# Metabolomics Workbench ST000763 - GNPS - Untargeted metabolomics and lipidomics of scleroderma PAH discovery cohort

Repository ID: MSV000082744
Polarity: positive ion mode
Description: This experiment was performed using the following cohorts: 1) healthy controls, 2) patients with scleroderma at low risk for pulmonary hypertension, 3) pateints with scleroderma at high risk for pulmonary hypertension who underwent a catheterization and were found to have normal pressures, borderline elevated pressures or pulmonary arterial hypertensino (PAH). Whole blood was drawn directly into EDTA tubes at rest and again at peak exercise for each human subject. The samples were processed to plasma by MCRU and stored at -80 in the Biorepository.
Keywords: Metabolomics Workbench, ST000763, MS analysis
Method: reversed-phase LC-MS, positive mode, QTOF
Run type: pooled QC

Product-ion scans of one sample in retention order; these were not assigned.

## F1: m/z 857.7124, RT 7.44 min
[184.0737,15] [799.6594,100] [857.7073,16]

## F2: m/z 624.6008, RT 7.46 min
[59.0626,9] [88.1087,5] [327.2522,25] [327.2867,1] [337.2753,5]
[381.2924,5] [407.3162,12] [435.3278,10] [435.3481,10] [491.4077,7]
[519.4410,12] [547.4736,5] [588.5849,3] [589.5142,21] [589.5510,3]
[606.5652,13] [624.6073,100]

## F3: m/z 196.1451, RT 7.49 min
[55.9487,5] [69.9637,15] [71.9452,6] [112.0525,38] [113.9505,100]
[137.1111,11] [154.0980,24] [154.9800,42] [179.0948,2] [196.1432,26]

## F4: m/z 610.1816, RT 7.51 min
[147.0660,2] [221.0844,10] [266.9981,9] [281.0510,10] [311.2584,6]
[313.2745,3] [326.9665,2] [337.2745,3] [339.2892,6] [355.0697,51]
[371.1015,2] [400.9844,5] [415.0375,4] [489.0553,2] [575.5029,14]
[577.1249,3] [593.5150,2] [610.1835,100]

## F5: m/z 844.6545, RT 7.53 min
[182.1303,5] [182.1642,10] [184.0715,13] [369.3603,3] [441.2950,3]
[659.5948,3] [661.5580,5] [664.6212,22] [682.6352,45] [686.4495,3]
[785.5316,16] [785.5618,6] [786.5985,100] [786.6586,6]

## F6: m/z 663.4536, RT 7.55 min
[327.0765,4] [383.1392,10] [439.2009,23] [495.2623,52] [551.3248,71]
[607.3867,96] [661.3292,2] [663.4487,100]

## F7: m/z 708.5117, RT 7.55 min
[439.2011,6] [495.2635,24] [551.3258,34] [607.3878,52] [663.4505,100]
[708.5065,98]

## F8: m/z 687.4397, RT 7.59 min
[218.1905,1] [316.2685,1] [337.2783,3] [338.2809,3] [340.2850,1]
[389.3113,2] [390.3038,3] [578.5040,1] [652.5325,2] [652.5591,2]
[670.5366,13] [670.5931,1] [685.2473,1] [687.4417,100]

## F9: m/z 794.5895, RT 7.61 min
[115.0866,5] [132.1151,12] [132.1392,49] [184.0745,82] [185.0795,14]
[186.0737,15] [611.6135,59] [614.5805,23] [653.5600,11] [653.5834,44]
[735.5427,12] [735.6091,100] [769.6626,24] [787.6705,64] [787.7018,10]

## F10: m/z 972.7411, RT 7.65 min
[264.2701,18] [612.6054,16] [614.6346,5] [630.6165,97] [648.6242,14]
[787.6803,2] [792.6811,7] [912.6534,7] [914.7147,3] [954.7215,92]
[972.7272,100]

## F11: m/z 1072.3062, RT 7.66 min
[207.0347,1] [221.0910,1] [223.0601,1] [281.0509,5] [295.1127,1]
[297.0777,1] [341.0168,7] [355.0687,13] [371.0995,12] [415.0476,1]
[429.0836,7] [429.1065,2] [445.1177,8] [503.1062,4] [519.1445,1]
[1037.2438,4] [1037.2834,3] [1072.2998,100]

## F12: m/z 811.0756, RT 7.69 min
[184.0725,14] [626.5833,9] [627.5855,69] [628.5878,5] [750.5717,10]
[751.5775,100] [752.5689,3] [752.5920,5] [787.6635,3]

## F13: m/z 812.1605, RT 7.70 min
[184.0731,73] [185.0756,5] [626.5830,13] [627.5882,10] [628.5918,12]
[652.6000,10] [653.6040,8] [750.5740,21] [751.5774,20] [752.5823,22]
[753.5815,8] [776.5923,19] [777.5942,14] [787.6656,71] [788.6691,67]
[809.6476,100] [810.6504,96] [812.1597,60]

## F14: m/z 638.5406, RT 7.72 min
[337.2733,5] [338.2762,9] [339.2831,11] [340.2923,11] [341.2955,8]
[601.5126,2] [602.5207,3] [603.5223,100] [620.5964,4] [621.5360,12]

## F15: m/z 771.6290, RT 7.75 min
[184.0730,3] [264.2687,4] [608.5638,1] [612.6072,18] [630.5526,1]
[630.6165,62] [710.5809,2] [753.6259,9] [771.6249,100]

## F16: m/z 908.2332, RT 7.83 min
[223.0632,2] [266.9969,2] [281.0504,5] [297.0806,2] [341.0211,4]
[355.0703,14] [371.1040,18] [429.0878,9] [445.1189,11] [490.3594,2]
[503.1034,1] [519.1193,1] [521.1127,1] [836.6631,1] [850.6307,1]
[850.6717,20] [855.6412,1] [908.2333,100]

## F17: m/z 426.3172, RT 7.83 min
[88.1086,3] [95.0918,1] [100.1154,1] [118.9231,5] [162.9474,24]
[184.0742,2] [222.0237,7] [262.2544,6] [339.2012,2] [409.3191,2]
[417.3160,23] [426.3188,100]

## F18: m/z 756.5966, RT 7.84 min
[184.0726,1] [322.3407,1] [335.3253,2] [337.2733,33] [420.3236,19]
[460.2816,3] [597.5632,1] [615.5699,11] [738.5665,2] [756.5872,100]

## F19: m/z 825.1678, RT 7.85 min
[184.0729,51] [640.5958,9] [640.6266,4] [641.6019,78] [642.5974,14]
[652.5968,5] [683.6035,4] [764.5851,13] [765.5939,100] [766.5604,7]
[766.6044,20] [776.5863,15] [777.6021,8] [801.6733,5] [811.6504,6]
[812.6437,6] [813.6730,28] [814.6846,28]

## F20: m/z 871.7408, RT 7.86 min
[184.0735,16] [766.6517,3] [811.6577,2] [813.6810,100] [871.7398,27]

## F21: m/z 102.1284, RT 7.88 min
[58.0679,7] [60.0479,40] [60.0846,32] [72.0830,1] [74.0984,5]
[102.1294,100]

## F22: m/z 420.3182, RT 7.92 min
[150.0264,3] [162.9463,11] [184.0732,7] [250.2498,3] [264.2691,12]
[288.1921,7] [297.0093,3] [301.2004,3] [313.0006,6] [325.0334,6]
[325.0504,6] [329.1649,3] [337.1457,4] [367.3374,3] [403.1519,3]
[403.2242,2] [411.3115,16] [420.3181,100]

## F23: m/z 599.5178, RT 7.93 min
[59.0628,24] [151.1505,1] [231.0993,6] [326.2879,1] [564.5095,3]
[599.5143,100]

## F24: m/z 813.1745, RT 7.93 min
[125.0000,3] [184.0725,95] [185.0767,2] [640.5786,4] [640.6021,9]
[641.6003,10] [764.5900,26] [765.5920,21] [795.6721,7] [801.6776,100]
[802.6795,92] [803.6888,4] [813.1686,41]

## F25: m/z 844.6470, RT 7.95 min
[184.0733,57] [185.0766,10] [186.0768,5] [640.5999,7] [659.5956,7]
[764.5945,12] [785.5618,7] [786.5990,100] [823.6647,18] [824.6613,5]
[827.6154,3]

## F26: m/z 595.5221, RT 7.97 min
[236.2371,20] [237.2407,15] [254.2505,3] [255.2507,2] [264.2689,4]
[265.2733,4] [313.2738,4] [339.2890,3] [547.5662,2] [559.5652,9]
[577.5732,100] [595.5308,2]

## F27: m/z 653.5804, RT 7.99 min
[59.0629,20] [88.1133,4] [236.2328,3] [337.2782,3] [339.2903,3]
[355.2838,7] [356.2894,7] [379.2832,5] [380.2806,4] [408.3201,2]
[436.3492,4] [520.4454,4] [548.4652,5] [576.5554,4] [576.5762,4]
[594.5731,3] [603.5488,2] [653.5714,100]

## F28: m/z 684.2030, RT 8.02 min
[73.0492,1] [147.0660,2] [207.0322,4] [221.0843,7] [266.9984,3]
[281.0511,5] [295.1037,2] [324.9856,1] [341.0185,24] [355.0702,17]
[400.9833,3] [429.0886,40] [445.1204,1] [475.0039,1] [489.0534,1]
[684.2005,100]

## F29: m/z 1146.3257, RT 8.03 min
[221.0845,1] [266.9955,1] [281.0510,2] [297.0832,1] [341.0200,4]
[355.0674,13] [371.0983,12] [429.0871,10] [445.1177,7] [503.1013,3]
[519.1414,2] [577.1189,2] [836.1184,2] [1095.2877,1] [1111.2687,6]
[1111.2982,3] [1111.3325,1] [1146.3162,100]

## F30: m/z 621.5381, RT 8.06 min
[250.2517,2] [251.2569,2] [262.2524,25] [263.2557,22] [280.2630,3]
[281.2678,3] [339.2881,4] [573.5839,3] [585.5778,10] [603.5247,4]
[603.5876,100] [621.5394,4]

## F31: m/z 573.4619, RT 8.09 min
[59.0632,100] [182.1230,17] [538.3400,15] [556.4003,46]

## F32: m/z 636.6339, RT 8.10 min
[59.0638,3] [250.2540,7] [252.2673,3] [264.2683,38] [282.2811,6]
[337.2716,6] [339.2917,7] [354.3701,2] [369.3443,3] [588.5896,3]
[600.5905,8] [601.5103,11] [601.5580,4] [618.6169,100] [636.6308,47]

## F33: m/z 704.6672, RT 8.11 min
[59.0638,7] [184.0725,11] [185.0813,2] [317.2027,1] [336.2317,2]
[369.3425,3] [370.3615,4] [628.5901,3] [646.5890,1] [704.6670,100]

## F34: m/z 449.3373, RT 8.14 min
[59.0629,52] [410.3305,14] [410.8289,2] [419.3354,11] [428.3261,4]
[428.8221,4] [449.3366,100]

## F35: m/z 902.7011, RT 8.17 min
[184.0726,11] [815.6958,18] [843.6110,2] [844.6791,1] [902.6934,100]

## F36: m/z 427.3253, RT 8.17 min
[86.1015,1] [93.0722,1] [104.1075,1] [118.9245,1] [136.9251,1]
[162.9467,12] [185.1179,1] [222.0117,3] [222.0303,1] [264.2666,10]
[295.1989,4] [308.2184,2] [388.7876,2] [397.7840,1] [406.3394,3]
[409.3163,2] [418.3186,30] [427.3263,100]

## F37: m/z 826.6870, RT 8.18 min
[184.0733,30] [654.6118,14] [778.6028,29] [815.6975,100] [816.7002,5]

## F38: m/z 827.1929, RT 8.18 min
[184.0729,39] [185.0767,3] [654.6119,12] [655.6161,9] [778.6018,24]
[779.6050,22] [815.6929,99] [816.6991,100] [817.6874,2] [817.7181,2]
[827.1856,43]

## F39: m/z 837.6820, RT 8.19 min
[654.6129,10] [778.6039,21] [835.0045,1] [837.6755,100]

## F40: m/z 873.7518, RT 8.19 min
[184.0733,16] [815.6959,100] [873.7479,19]

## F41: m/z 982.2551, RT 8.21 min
[223.0644,1] [266.9984,2] [281.0510,6] [297.0818,2] [341.0172,6]
[355.0702,17] [371.1009,22] [415.0388,1] [429.0890,8] [445.1192,11]
[503.1032,2] [519.1396,3] [900.6593,1] [900.6912,2] [982.2547,100]

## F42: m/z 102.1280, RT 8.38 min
[58.0684,10] [60.0480,44] [60.0845,32] [72.0839,2] [74.0987,7]
[102.1293,100]

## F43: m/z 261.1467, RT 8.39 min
[54.9869,4] [81.0695,16] [88.1107,12] [98.9762,100] [99.9808,26]
[140.0016,22] [141.0026,12] [141.0458,27] [158.9985,50] [159.0259,25]
[160.0074,25] [160.0358,19] [201.0284,11] [201.0664,21] [219.0775,7]
[219.1255,7] [220.0907,11]

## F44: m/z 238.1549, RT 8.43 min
[84.0829,27] [88.1140,27] [95.0250,8] [112.0490,8] [127.0859,7]
[135.0799,6] [137.0336,11] [154.0996,17] [155.0877,16] [179.0728,9]
[196.1004,11] [196.1113,10] [196.1369,43] [196.1500,9] [220.1304,7]
[221.1386,9] [221.1546,12] [238.1551,100]

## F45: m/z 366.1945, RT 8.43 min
[88.1132,45] [181.0660,7] [201.0461,15] [223.1225,3] [254.9207,4]
[279.0939,100] [282.0997,3] [282.1843,6] [306.1540,5] [366.1994,23]

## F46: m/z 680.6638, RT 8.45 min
[59.0630,13] [369.3517,3] [381.2983,5] [383.3152,14] [407.3163,13]
[435.3456,3] [463.3753,2] [495.2586,2] [519.4445,2] [547.4656,2]
[547.4837,2] [551.3277,3] [575.5009,14] [604.6013,4] [607.3861,6]
[663.4543,18] [663.5684,3] [680.6650,100]

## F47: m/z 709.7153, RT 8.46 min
[88.1132,33] [236.2353,1] [264.2689,2] [586.5946,2] [604.6000,17]
[622.6143,7] [692.5964,1] [709.7172,100]

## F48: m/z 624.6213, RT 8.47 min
[236.2367,11] [237.2399,14] [238.2445,4] [255.2501,2] [265.2701,3]
[576.5952,2] [588.5990,9] [606.6083,100] [624.6185,26]

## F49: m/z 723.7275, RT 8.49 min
[102.1280,4] [147.1156,2] [161.1322,2] [301.2165,4] [302.2196,3]
[319.2244,8] [320.2289,7] [355.1870,2] [369.3513,75] [370.3550,100]
[608.5614,4] [663.4551,3] [670.5552,2] [688.5729,21] [705.5975,2]
[723.7236,14]

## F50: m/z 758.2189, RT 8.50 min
[147.0652,3] [184.0724,1] [207.0317,3] [221.0837,6] [266.9991,1]
[281.0512,27] [295.1022,2] [326.9655,3] [341.0176,13] [355.0697,10]
[369.1203,1] [400.9824,1] [415.0359,10] [429.0882,15] [475.0024,1]
[503.1061,22] [741.1933,1] [758.2181,100]

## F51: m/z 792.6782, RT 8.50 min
[88.1122,9] [184.0738,2] [308.2941,1] [310.3119,3] [369.3451,1]
[385.2709,2] [491.3697,5] [493.3891,15] [495.4020,3] [519.4034,11]
[577.5217,6] [603.5299,5] [603.5656,1] [606.5426,1] [607.5532,1]
[607.5715,1] [651.5422,2] [792.6725,100]

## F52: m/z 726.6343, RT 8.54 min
[88.1105,1] [102.1283,2] [165.0893,1] [269.2299,1] [287.2329,1]
[335.1222,1] [369.3536,12] [370.3655,2] [371.3462,1] [372.3627,1]
[543.4958,1] [579.5486,1] [625.6309,1] [667.4783,1] [708.5957,2]
[709.5334,3] [709.6481,2] [726.6382,100]

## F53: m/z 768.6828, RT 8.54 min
[88.1133,15] [184.0735,8] [282.2794,9] [310.3166,2] [361.2701,2]
[369.3506,3] [389.3029,7] [495.4019,2] [505.4180,1] [551.4878,2]
[579.5380,5] [627.5355,10] [686.5991,3] [686.6412,3] [692.5639,1]
[706.5964,1] [708.5525,3] [768.6811,100]

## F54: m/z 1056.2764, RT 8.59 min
[223.0626,1] [266.9964,1] [281.0498,3] [297.0832,1] [341.0177,5]
[355.0698,12] [371.0985,18] [415.0376,1] [429.0873,8] [445.1201,10]
[503.1097,2] [519.1345,2] [593.1648,1] [1056.2717,100]

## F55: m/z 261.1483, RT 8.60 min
[54.9892,17] [56.9677,3] [98.9747,100] [99.9788,37] [141.0060,22]
[141.0465,3] [142.0372,8] [158.9926,14] [159.0366,26] [160.0000,22]
[160.0364,18] [200.9442,9] [201.0283,3] [201.0627,12] [201.0873,12]
[205.1304,13] [220.0499,6] [226.1772,10]

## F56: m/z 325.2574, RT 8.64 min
[84.0817,7] [88.1135,100] [127.0904,5] [139.0099,15] [180.1721,7]
[196.1052,6] [208.1699,19] [223.1141,13] [224.1053,19] [238.1535,38]
[242.1127,8] [242.1882,17] [242.1991,7] [265.1188,7] [281.2343,7]
[283.1773,5] [307.2543,7] [308.2621,11]

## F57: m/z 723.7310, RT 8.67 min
[88.1135,37] [147.1169,1] [161.1325,1] [264.2684,3] [301.2166,2]
[302.2173,1] [319.2276,2] [320.2309,1] [337.2405,1] [369.3517,32]
[370.3553,42] [600.6050,2] [618.6160,22] [636.6307,9] [670.5657,2]
[688.5721,5] [706.5849,4] [723.7324,100]

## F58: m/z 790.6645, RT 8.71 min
[88.1133,14] [111.0902,1] [184.0725,7] [185.0786,1] [429.3627,1]
[605.5259,1] [605.5526,9] [686.5424,1] [702.5795,1] [705.5518,1]
[731.4922,2] [772.5414,3] [772.5878,1] [773.6611,1] [790.6600,100]

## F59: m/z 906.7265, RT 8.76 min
[184.0731,46] [277.2162,10] [491.3707,27] [517.4235,4] [577.5152,87]
[589.4804,58] [615.4976,100] [747.6099,61] [853.7280,14] [871.7365,99]
[888.7643,4]

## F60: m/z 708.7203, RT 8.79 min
[59.0625,17] [88.1133,11] [183.1730,3] [263.2376,5] [409.3321,7]
[411.3464,84] [437.3604,15] [463.3761,6] [465.3941,11] [491.4088,99]
[493.4270,4] [519.4398,100] [547.4722,11] [621.6448,4] [632.6327,5]
[663.4490,4] [673.6070,3] [691.6046,4]

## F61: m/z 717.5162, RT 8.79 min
[184.0729,7] [327.1487,1] [369.3356,1] [576.4884,3] [616.1725,5]
[700.5638,2] [717.5207,100]

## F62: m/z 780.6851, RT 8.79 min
[88.1138,10] [102.1278,28] [184.0720,15] [193.0157,9] [223.0465,14]
[239.0311,6] [392.2786,7] [463.2990,9] [474.3230,21] [475.3237,10]
[575.5069,14] [597.4697,16] [597.4927,25] [715.5883,12] [721.4799,51]
[727.6257,20] [745.6212,100] [763.6281,33]

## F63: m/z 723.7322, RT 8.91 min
[74.0988,10] [88.1139,7] [264.2675,9] [337.2365,8] [369.3575,15]
[370.3543,16] [429.3964,4] [443.3580,6] [551.3391,5] [608.5650,6]
[614.6183,5] [632.6345,44] [636.6512,3] [650.6433,17] [663.4456,5]
[664.4609,4] [706.5821,4] [723.7343,100]

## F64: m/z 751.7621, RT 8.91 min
[60.0853,2] [88.1135,8] [102.1287,32] [264.2678,2] [265.2735,2]
[310.3138,2] [311.3199,2] [432.3445,2] [632.6260,16] [633.6254,2]
[634.6464,9] [646.6546,2] [650.6417,8] [651.6397,2] [652.6536,3]
[709.3953,2] [710.3820,14] [751.7618,100]

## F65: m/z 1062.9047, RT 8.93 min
[282.2780,6] [283.2838,5] [308.2940,9] [309.2986,5] [310.3102,17]
[311.3153,7] [413.2635,11] [637.5594,4] [638.5502,11] [639.5614,3]
[640.5555,3] [666.5820,4] [672.6225,100] [723.5021,3] [776.5529,5]
[777.5660,3] [1044.8912,3] [1045.8291,68]

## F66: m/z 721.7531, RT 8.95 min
[88.1137,36] [266.2839,1] [317.2122,1] [318.2121,1] [335.2239,2]
[369.3519,13] [370.3548,17] [397.2747,3] [580.5328,2] [616.6400,2]
[634.6482,12] [658.6533,1] [686.5585,2] [686.6127,2] [704.5707,3]
[719.4470,1] [721.7518,100]

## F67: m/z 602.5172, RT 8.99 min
[88.1133,30] [134.0909,2] [266.2768,5] [537.2444,1] [602.5212,100]

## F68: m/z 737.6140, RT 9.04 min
[59.0649,3] [74.0977,1] [88.1131,3] [179.0020,2] [180.0034,1]
[264.2715,1] [282.2760,1] [431.2722,2] [432.2899,2] [577.5228,3]
[578.5181,5] [579.5370,6] [632.6277,4] [646.6498,3] [684.5676,5]
[702.5782,20] [720.5864,5] [737.6160,100]

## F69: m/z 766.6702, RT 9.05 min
[88.1135,8] [100.1140,4] [102.1296,3] [103.1314,1] [184.0727,2]
[577.5320,1] [646.6568,1] [647.6500,3] [679.5651,3] [689.4952,1]
[707.5172,1] [731.7510,1] [749.6741,1] [764.1393,1] [766.6719,100]

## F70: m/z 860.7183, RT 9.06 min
[179.1453,2] [184.0731,5] [277.2148,5] [541.4227,2] [549.4904,24]
[561.4505,11] [563.4697,11] [565.4847,2] [573.4897,4] [575.4985,9]
[587.4650,20] [589.4839,10] [601.4982,2] [615.4957,10] [765.5161,2]
[800.5818,2] [843.7073,43] [860.7299,100]

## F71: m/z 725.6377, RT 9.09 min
[59.0634,13] [264.2663,1] [335.1233,3] [357.2033,2] [370.3606,4]
[371.3750,1] [381.3250,1] [469.3571,1] [542.4789,6] [584.4872,3]
[648.6473,2] [666.4836,6] [667.5616,1] [690.5793,1] [690.6183,1]
[690.6628,1] [723.3024,1] [725.6313,100]

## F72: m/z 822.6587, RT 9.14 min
[161.1321,2] [184.0740,2] [339.2875,1] [502.4999,1] [523.3777,7]
[525.3884,4] [527.4068,9] [599.5012,27] [680.6158,1] [745.6210,1]
[762.6226,2] [763.5438,1] [787.6513,2] [804.5512,3] [804.7136,6]
[805.6417,3] [805.6852,1] [822.6522,100]

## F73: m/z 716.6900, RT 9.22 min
[59.0632,26] [165.0930,1] [714.3979,1] [716.6900,100]

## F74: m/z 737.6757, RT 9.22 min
[59.0633,33] [437.3617,20] [438.3643,28] [439.3778,67] [440.3800,97]
[463.3776,47] [464.3811,75] [466.3972,13] [491.4072,14] [492.4106,29]
[519.4392,26] [520.4416,73] [548.4732,25] [550.4897,12] [575.5043,21]
[576.5059,100] [604.5395,12] [702.5824,10]
